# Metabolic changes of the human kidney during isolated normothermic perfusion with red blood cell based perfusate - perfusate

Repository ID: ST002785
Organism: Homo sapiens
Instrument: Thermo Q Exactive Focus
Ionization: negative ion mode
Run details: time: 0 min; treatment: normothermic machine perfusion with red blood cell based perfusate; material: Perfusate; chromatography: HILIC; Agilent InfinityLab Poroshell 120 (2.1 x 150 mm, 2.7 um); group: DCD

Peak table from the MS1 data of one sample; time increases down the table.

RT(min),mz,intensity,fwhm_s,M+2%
1.51,213.149,1.4e5,2,-
1.51,447.133,1.4e5,2,-
1.51,463.342,1.3e5,2,-
1.51,143.071,1.2e5,4,-
1.51,243.036,1.2e5,8,-
1.51,285.207,1.0e5,5,-
1.51,343.212,9.2e4,3,-
1.51,308.060,9.1e4,12,-
1.51,205.125,8.7e4,3,-
1.51,253.144,8.0e4,3,-
1.51,229.144,8.0e4,3,-
1.51,306.013,7.9e4,13,-
1.51,491.374,7.7e4,2,-
1.51,257.176,7.4e4,2,-
1.51,391.285,7.4e4,2,-
1.51,303.039,7.3e4,4,-
1.51,285.028,7.3e4,6,-
1.51,329.152,7.3e4,1,-
1.51,167.108,6.6e4,3,-
1.51,329.197,6.4e4,3,-
1.51,146.115,6.0e4,2,-
1.51,262.312,5.1e4,1,-
1.52,239.095,2.7e5,3,-
1.52,146.908,1.5e5,10,-
1.52,430.194,1.2e5,3,-
1.52,185.118,1.1e5,4,-
1.52,370.060,1.1e5,14,-
1.52,238.870,9.6e4,3,-
1.52,325.201,8.5e4,2,-
1.52,185.082,8.2e4,15,-
1.52,96.976,6.8e4,11,-
1.52,309.205,6.5e4,2,-
1.52,243.160,5.3e4,3,-
1.52,141.092,5.0e4,5,-
1.52,121.039,9.9e4,37,-
1.52,75.009,9.5e4,5,-
1.52,555.154,8.6e4,11,-
1.52,148.907,5.8e4,12,-
1.53,125.900,7.9e4,2,-
1.53,404.014,3.2e4,5,-
1.54,185.996,4.4e4,8,-
1.54,270.088,3.5e4,7,-
1.54,397.352,3.3e4,1,-
1.54,137.036,9.9e4,18,-
1.54,131.010,3.7e4,9,-
1.54,615.174,3.0e4,7,-
1.55,288.075,1.3e5,15,-
1.55,181.917,6.0e4,11,-
1.55,114.020,4.0e4,15,-
1.55,183.005,3.0e4,8,-
1.56,125.900,9.6e4,4,-
1.56,186.077,9.1e4,21,-
1.56,154.947,4.8e4,14,-
1.56,214.047,5.0e4,4,-
1.56,167.983,4.5e4,12,-
1.57,99.006,1.2e5,15,-
1.57,147.946,5.7e4,12,-
1.57,235.953,5.7e4,7,-
1.57,173.009,5.6e4,9,-
1.57,169.025,4.5e4,13,-
1.57,145.098,3.8e4,5,-
1.57,224.096,3.2e4,3,-
1.57,247.990,1.0e5,13,-
1.57,332.084,1.0e5,16,-
1.57,304.078,6.0e4,6,-
1.57,232.979,4.5e4,12,-
1.57,214.022,4.4e4,7,-
1.57,392.042,4.3e4,11,-
1.57,127.897,4.0e4,9,-
1.57,101.981,3.6e4,10,-
1.58,123.902,2.4e5,18,-
1.59,83.025,4.9e4,6,-
1.59,123.027,4.1e4,4,-
1.59,179.918,1.0e5,12,-
1.59,160.954,3.9e4,10,-
1.60,143.154,2.8e5,1,-
1.60,157.005,3.5e4,5,-
1.60,213.784,3.3e4,5,-
1.60,116.072,4.5e4,23,-
1.60,424.077,3.6e4,9,-
1.60,197.082,3.2e4,13,-
1.61,159.869,9.7e4,14,-
1.61,124.040,3.1e4,16,-
1.61,204.078,2.9e4,13,-
1.61,236.971,1.2e5,16,-
1.61,125.900,8.0e4,5,-
1.61,123.988,6.4e4,17,-
1.61,163.008,4.1e4,25,-
1.61,123.021,3.5e4,13,-
1.61,138.027,3.3e4,7,-
1.61,122.033,3.2e4,28,-
1.61,330.236,2.9e4,3,-
1.62,183.015,2.0e5,14,-
1.62,189.113,1.4e5,10,-
1.62,130.087,1.1e5,24,-
1.62,211.095,9.1e4,3,-
1.62,240.064,8.9e4,5,-
1.62,398.486,7.2e4,3,-
1.62,241.084,6.2e4,4,-
1.62,117.019,5.0e4,15,-
1.62,183.066,4.4e4,10,-
1.62,88.040,3.9e4,15,-
1.62,144.045,3.8e4,8,-
1.62,145.051,3.1e4,2,-
1.63,368.081,1.8e5,14,-
1.63,309.156,1.6e5,2,-
1.63,309.204,1.0e5,2,-
1.63,430.194,1.0e5,4,-
1.63,201.822,8.8e4,8,-
1.63,144.064,5.5e4,4,-
1.63,144.157,5.5e4,5,-
1.63,147.066,5.3e4,10,-
1.63,215.092,5.3e4,9,-
1.63,197.116,5.2e4,3,-
1.63,123.012,4.7e4,13,-
1.63,156.912,4.3e4,8,-
1.63,147.004,4.3e4,15,-
1.63,271.191,4.2e4,2,-
1.63,285.065,4.0e4,8,-
1.63,399.348,3.9e4,2,-
1.63,226.987,3.3e4,3,-
1.63,149.944,3.1e4,10,-
1.63,235.974,1.1e5,16,-
1.63,113.022,1.1e5,14,-
1.63,428.103,8.3e4,15,-
1.63,348.104,6.5e4,9,-
1.63,162.982,5.3e4,25,-
1.63,144.363,4.2e4,5,-
1.63,141.868,4.1e4,3,-
1.63,454.052,3.6e4,7,-
1.63,150.002,3.5e4,29,-
1.63,173.045,3.3e4,10,-
1.63,199.061,3.1e4,11,-
1.63,383.174,3.0e4,2,-
1.64,159.102,1.1e5,11,-
1.64,199.823,5.7e4,7,-
1.64,125.097,5.3e4,8,-
1.64,254.961,4.5e4,13,-
1.64,197.031,4.5e4,7,-
1.64,227.092,3.3e4,9,-
1.64,178.815,2.3e5,10,-
1.64,101.024,1.2e5,18,-
1.64,180.813,1.1e5,10,-
1.64,85.029,6.3e4,23,-
1.64,150.988,4.2e4,4,-
1.64,343.212,3.4e4,7,-
1.65,115.004,1.5e5,11,-
1.65,140.920,6.4e4,5,-
1.65,180.999,5.5e4,13,-
1.65,261.134,3.1e4,6,-
1.65,133.051,2.7e5,16,-
1.65,360.115,9.5e4,15,-
1.65,173.118,6.1e4,9,-
1.65,95.025,5.6e4,18,-
1.65,172.098,5.3e4,11,-
1.65,164.057,4.7e4,9,-
1.65,204.124,3.3e4,8,-
1.65,131.061,3.1e4,12,-
1.66,127.040,5.0e4,11,-
1.66,147.066,4.9e4,7,-
1.66,169.849,3.3e4,11,-
1.67,168.999,8.3e4,8,-
1.67,300.094,4.4e4,16,-
1.67,156.944,3.5e4,13,-
1.67,123.027,3.1e4,7,-
1.67,176.817,1.4e5,11,-
1.67,181.009,6.1e4,13,-
1.68,217.878,7.3e4,11,-
1.68,244.897,5.8e4,4,-
1.68,284.919,3.3e4,12,-
1.68,156.012,3.3e4,28,-
1.69,103.040,1.6e5,19,-
1.69,211.096,6.5e4,7,-
1.69,135.047,6.1e4,25,-
1.69,122.024,3.7e4,9,-
1.69,349.099,3.7e4,8,-
1.69,215.781,3.6e4,11,-
1.69,119.070,3.2e4,15,-
1.70,242.176,9.0e4,8,-
1.70,140.920,7.3e4,8,-
1.70,91.022,6.4e4,1,-
1.70,105.019,5.6e4,15,-
1.70,118.005,5.3e4,36,-
1.70,219.875,3.7e4,11,-
1.71,129.019,2.7e5,23,-
1.71,169.017,2.6e5,29,-
1.71,127.001,2.2e5,17,-
1.71,190.859,1.6e5,7,-
1.71,85.999,6.3e4,24,-
1.71,213.784,4.9e4,4,-
1.71,229.020,3.3e4,8,-
1.71,156.990,2.1e5,21,-
1.71,172.106,3.3e4,7,-
1.72,131.071,1.1e5,9,-
1.72,125.900,6.8e4,5,-
1.72,117.056,5.9e4,18,-
1.72,122.025,3.2e4,5,-
1.72,224.096,3.1e4,7,-
1.72,119.000,3.5e4,15,-
1.72,187.061,3.3e4,13,-
1.73,167.837,2.1e5,8,-
1.73,136.863,1.6e5,12,-
1.73,171.831,1.3e5,10,-
1.73,143.072,6.2e4,4,-
1.73,208.935,5.7e4,4,-
1.73,346.034,3.4e4,5,-
1.73,136.899,3.0e4,2,-
1.73,143.155,2.2e5,3,-
1.73,165.837,1.7e5,13,-
1.73,229.119,8.1e4,11,-
1.73,88.012,3.4e4,9,-
1.73,145.865,3.2e4,1,-
1.74,169.834,2.5e5,10,-
1.74,192.856,9.7e4,8,-
1.74,344.037,6.4e4,8,-
1.74,143.868,6.2e4,7,-
1.75,163.840,1.9e5,12,-
1.75,220.873,1.1e5,5,-
1.75,195.851,7.2e4,8,-
1.75,247.892,6.1e4,6,-
1.75,243.135,4.2e4,17,-
1.75,92.034,8.4e4,31,-
1.75,235.809,6.2e4,9,-
1.75,145.865,4.0e4,6,-
1.75,173.829,4.0e4,6,-
1.75,237.805,3.2e4,8,-
1.78,233.811,5.3e4,10,-
1.78,125.900,4.8e4,3,-
1.78,180.842,7.7e4,14,-
1.78,105.019,5.3e4,17,-
1.79,209.949,3.2e4,8,-
1.80,140.009,3.3e4,9,-
1.81,407.033,6.0e4,12,-
1.81,134.080,3.3e4,17,-
1.82,125.900,3.9e4,3,-
1.82,409.029,3.2e4,6,-
1.85,143.152,2.2e5,2,-
1.85,178.844,6.8e4,14,-
1.85,155.866,7.0e4,6,-
1.85,138.890,6.5e4,10,-
1.85,208.790,5.4e4,11,-
1.85,143.144,4.9e4,10,-
1.86,143.061,2.8e5,5,-
1.86,137.892,2.7e5,10,-
1.86,210.786,3.5e4,9,-
1.86,140.920,3.2e4,4,-
1.86,78.919,1.1e5,18,-
1.86,215.138,4.6e4,20,-
1.86,333.131,3.9e4,11,-
1.86,110.044,3.3e4,6,-
1.87,159.076,7.1e4,28,-
1.88,210.088,1.4e5,13,-
1.88,153.868,9.4e4,8,-
1.88,208.921,7.2e4,9,-
1.88,143.155,2.0e5,3,-
1.88,163.896,7.9e4,9,-
1.88,116.010,5.0e4,16,-
1.88,319.152,4.8e4,14,-
1.88,137.072,4.0e4,16,-
1.89,357.937,4.0e4,10,-
1.89,206.792,3.9e4,11,-
1.89,192.078,3.6e4,14,-
1.89,165.894,8.3e4,8,-
1.91,216.853,2.4e5,8,-
1.91,217.854,6.5e4,5,-
1.91,177.905,5.2e4,13,-
1.92,116.972,2.3e5,10,-
1.92,174.887,1.4e5,10,-
1.92,143.060,1.3e5,4,-
1.92,128.949,7.6e4,6,-
1.92,152.939,7.5e4,6,-
1.92,110.899,5.9e4,10,-
1.92,186.973,4.3e4,4,-
1.92,338.067,4.0e4,9,-
1.92,118.969,7.4e4,11,-
1.92,154.947,5.8e4,8,-
1.93,336.071,1.1e5,6,-
1.93,124.984,1.0e5,9,-
1.93,136.878,4.0e4,8,-
1.93,237.917,3.9e4,3,-
1.93,364.056,3.4e4,3,-
1.93,162.913,3.3e4,9,-
1.93,206.163,3.1e4,8,-
1.93,609.140,3.0e4,7,-
1.93,100.933,1.7e5,8,-
1.93,131.944,1.5e5,8,-
1.93,253.111,1.1e5,6,-
1.93,261.077,5.9e4,6,-
1.93,232.979,5.4e4,5,-
1.93,173.957,3.9e4,6,-
1.93,309.156,3.5e4,5,-
1.93,201.983,3.3e4,4,-
1.94,146.025,7.6e4,17,-
1.94,201.906,5.6e4,11,-
1.94,254.997,5.6e4,9,-
1.94,278.073,3.6e4,7,-
1.94,201.017,3.3e4,6,-
1.95,240.094,7.0e4,5,-
1.95,157.005,6.2e4,7,-
1.95,197.115,4.9e4,4,-
1.95,210.931,4.1e4,10,-
1.95,258.991,3.8e4,10,-
1.95,143.023,3.4e4,4,-
1.95,143.155,2.2e5,4,-
1.95,241.092,8.8e4,7,-
1.95,113.926,8.2e4,8,-
1.95,256.994,6.9e4,11,-
1.95,266.151,4.7e4,7,-
1.95,202.069,4.5e4,5,-
1.95,179.902,3.3e4,13,-
1.95,183.100,3.1e4,5,-
1.95,174.954,3.1e4,4,-
1.96,156.001,2.5e5,8,-
1.96,240.100,1.8e5,7,-
1.96,205.159,1.8e5,18,-
1.96,213.964,1.7e5,8,-
1.96,151.043,1.4e5,23,-
1.96,168.999,1.1e5,8,-
1.96,176.983,7.5e4,6,-
1.96,340.203,5.9e4,7,-
1.96,207.012,5.6e4,6,-
1.96,76.970,5.0e4,8,-
1.96,270.088,4.8e4,7,-
1.96,176.884,4.4e4,8,-
1.96,280.070,4.0e4,10,-
1.96,80.965,3.4e4,6,-
1.96,221.067,3.2e4,6,-
1.96,186.044,3.2e4,3,-
1.96,217.040,3.1e4,4,-
1.97,156.998,1.9e5,7,-
1.97,229.020,3.9e4,9,-
1.97,244.961,3.1e4,6,-
1.97,430.193,2.7e5,7,-
1.97,197.038,6.3e4,9,-
1.97,235.974,5.3e4,7,-
1.97,299.201,5.2e4,5,-
1.97,249.099,4.6e4,6,-
1.98,204.128,7.5e4,7,-
1.98,160.046,5.4e4,7,-
1.98,353.200,4.5e4,6,-
1.98,307.113,3.3e4,4,-
1.98,248.052,3.0e4,4,-
1.99,99.926,5.3e4,9,-
1.99,116.035,3.1e4,9,-
1.99,158.049,1.5e5,7,-
1.99,156.005,1.2e5,7,-
1.99,185.049,5.2e4,7,-
1.99,194.049,4.6e4,6,-
1.99,192.034,4.2e4,5,-
1.99,131.957,3.8e4,8,-
1.99,241.099,3.6e4,7,-
1.99,173.990,3.3e4,5,-
2.00,266.187,1.8e5,11,-
2.00,120.035,1.4e5,7,-
2.00,236.096,1.2e5,7,-
2.00,353.013,3.8e4,5,-
2.00,197.031,3.6e4,6,-
2.00,303.233,2.4e5,2,-
2.00,297.153,2.1e5,7,-
2.00,367.358,1.9e5,3,-
2.00,222.080,1.6e5,7,-
2.00,171.012,1.3e5,3,-
2.00,365.266,1.2e5,2,-
2.00,309.174,9.3e4,8,-
2.00,309.280,8.8e4,3,-
2.00,343.266,8.1e4,3,-
2.00,395.389,7.3e4,3,-
2.00,305.248,7.2e4,2,-
2.00,381.373,7.1e4,3,-
2.00,180.033,6.6e4,7,-
2.00,353.342,6.1e4,3,-
2.00,110.976,5.8e4,8,-
2.01,427.379,2.2e5,3,-
2.01,341.222,1.5e5,3,-
2.01,344.285,1.2e5,2,-
2.01,166.022,1.1e5,10,-
2.01,339.326,1.0e5,3,-
2.01,449.361,9.9e4,3,-
2.01,570.350,9.8e4,2,-
2.01,425.364,7.4e4,6,-
2.01,329.269,7.4e4,3,-
2.01,327.233,7.1e4,2,-
2.01,307.264,6.4e4,3,-
2.01,295.264,6.3e4,2,-
2.01,162.019,4.5e4,7,-
2.01,341.250,4.2e4,2,-
2.01,363.251,3.6e4,1,-
2.01,266.089,3.4e4,6,-
2.01,375.220,2.3e5,2,-
2.01,315.209,2.0e5,2,35
2.01,151.026,1.9e5,12,-
2.01,343.285,1.8e5,2,-
2.01,183.015,1.4e5,3,-
2.01,539.504,1.4e5,2,-
2.01,225.070,1.2e5,2,-
2.01,365.236,7.9e4,2,-
2.01,567.535,7.4e4,1,-
2.01,297.279,6.9e4,3,-
2.01,197.060,6.6e4,7,-
2.01,208.845,6.6e4,10,-
